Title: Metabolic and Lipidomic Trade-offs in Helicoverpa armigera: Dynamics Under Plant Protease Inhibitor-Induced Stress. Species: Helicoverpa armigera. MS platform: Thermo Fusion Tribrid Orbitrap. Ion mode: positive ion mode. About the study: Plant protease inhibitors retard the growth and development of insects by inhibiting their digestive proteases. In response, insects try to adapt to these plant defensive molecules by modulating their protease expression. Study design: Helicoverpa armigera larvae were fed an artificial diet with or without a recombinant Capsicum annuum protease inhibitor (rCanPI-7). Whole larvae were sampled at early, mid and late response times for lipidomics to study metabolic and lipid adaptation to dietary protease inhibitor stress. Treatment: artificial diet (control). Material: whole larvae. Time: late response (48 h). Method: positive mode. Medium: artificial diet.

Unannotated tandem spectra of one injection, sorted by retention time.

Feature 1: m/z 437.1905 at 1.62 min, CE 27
strong (>30%): 437.1904
medium (5-30%): 303.1181 119.0845
weak (<5%): 379.0871 286.0298 185.9949 174.9775 148.8631 148.8531 148.8419 127.9073 116.9557 93.8672

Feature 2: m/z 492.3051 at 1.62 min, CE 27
strong (>30%): 184.0720
medium (5-30%): 104.1064

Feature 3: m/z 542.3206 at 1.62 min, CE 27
strong (>30%): 184.0720

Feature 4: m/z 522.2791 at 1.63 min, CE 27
strong (>30%): 337.2714

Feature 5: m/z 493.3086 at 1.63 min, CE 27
strong (>30%): 184.0720
medium (5-30%): 493.3094 475.2984 185.0755 104.1064

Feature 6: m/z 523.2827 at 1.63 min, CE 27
strong (>30%): 338.2746
medium (5-30%): 337.2713

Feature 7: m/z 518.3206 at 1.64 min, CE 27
strong (>30%): 184.0722

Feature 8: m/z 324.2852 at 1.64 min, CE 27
strong (>30%): 324.2849
weak (<5%): 306.2768 245.2242 219.9012 136.0577 109.1003 97.1004 95.0849 81.0692

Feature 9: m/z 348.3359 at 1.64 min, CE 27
strong (>30%): 348.3353
medium (5-30%): 286.2993 285.2961 284.2925
weak (<5%): 330.3247 88.0752

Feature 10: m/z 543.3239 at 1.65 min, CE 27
strong (>30%): 184.0721
medium (5-30%): 185.0756

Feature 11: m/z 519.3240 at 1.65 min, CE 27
strong (>30%): 184.0723
medium (5-30%): 185.0754

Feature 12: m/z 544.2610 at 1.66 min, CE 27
strong (>30%): 337.2712 207.9966
medium (5-30%): 457.2296 185.0756 184.0720 120.9654
weak (<5%): 186.0763 110.0206
